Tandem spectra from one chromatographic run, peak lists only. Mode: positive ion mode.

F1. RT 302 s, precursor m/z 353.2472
Large (30-100%): 353.247. Medium (10-30%): 335.236 271.169 307.242. Small (0-10%): 243.138 253.158 245.153 317.226 235.148 297.185 285.185 227.143 126.091 311.200 225.164 145.101 211.148 197.132 83.086 199.149 143.086 183.117 213.164 95.086 209.133 257.153 191.108.

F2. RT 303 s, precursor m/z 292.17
Large (30-100%): 95.086 215.128. Medium (10-30%): 155.107. Small (0-10%): 113.096.

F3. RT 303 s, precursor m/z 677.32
Large (30-100%): 301.154 387.155 677.315 315.170 204.102 327.170 192.102 389.170. Medium (10-30%): 317.186 534.223 516.213 289.154 480.248. Small (0-10%): 124.076 552.231 313.155 220.097 589.302 264.086 341.150 464.219 490.234 343.165 299.137.

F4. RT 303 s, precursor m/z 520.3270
Large (30-100%): 520.326 309.257. Medium (10-30%): 355.263 502.316 148.060 337.252 373.273. Small (0-10%): 133.086 503.305 89.060 145.101 484.307 177.112 319.241 102.055 149.133 215.179 474.318 245.154 132.065 327.267.

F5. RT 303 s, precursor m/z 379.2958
Large (30-100%): 361.285 379.296. Medium (10-30%): 344.258. Small (0-10%): 273.184 290.211 245.190.

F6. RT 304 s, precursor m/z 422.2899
Large (30-100%): 369.242 387.253 405.263 351.231. Medium (10-30%): 243.138 422.291 323.236. Small (0-10%): 333.221.

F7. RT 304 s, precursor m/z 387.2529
Large (30-100%): 369.242 351.231 243.138. Medium (10-30%): 387.253 323.237 333.221 305.226. Small (0-10%): 269.153 209.132 197.133 223.147 199.148 227.143.

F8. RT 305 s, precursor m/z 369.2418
Large (30-100%): 369.242. Medium (10-30%): 351.232 243.138. Small (0-10%): 333.221 323.236 305.226 269.153 209.133 299.201 223.148 309.162 227.142 197.132 281.189 157.101 293.189 199.148 145.101 257.153.

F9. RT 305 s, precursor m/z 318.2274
Large (30-100%): 237.184. Medium (10-30%): 265.180 219.175 283.190 201.164 89.060 94.032 181.122 301.201. Small (0-10%): 95.086 135.117 318.223 133.086 163.111 109.101 177.112.

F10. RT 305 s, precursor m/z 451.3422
Large (30-100%): 415.321 397.310 433.332 379.300. Medium (10-30%): 451.346 98.985 173.021 213.164 109.102. Small (0-10%): 253.196 341.249 81.070 361.290 251.179 231.174 297.221 359.257 143.107 241.195 147.117 107.086 121.101 239.180 145.101 171.116 99.081 119.086 323.236.

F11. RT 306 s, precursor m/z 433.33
Large (30-100%): 397.310 379.299 415.321. Medium (10-30%): 433.330 213.164 109.101 416.255 297.220. Small (0-10%): 133.086 81.070 89.060 231.174 361.290 145.101 235.168 251.180 95.086 241.195 253.194 127.112 315.231 107.086 236.135 143.106 217.158 159.117 271.205.

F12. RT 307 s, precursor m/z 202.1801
Large (30-100%): 174.185 202.180 184.169. Small (0-10%): 156.175.

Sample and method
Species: Homo sapiens
Instrument: Q Exactive
Material: feces
Method: Q Exactive
Project: AMG SeedGrant
Repository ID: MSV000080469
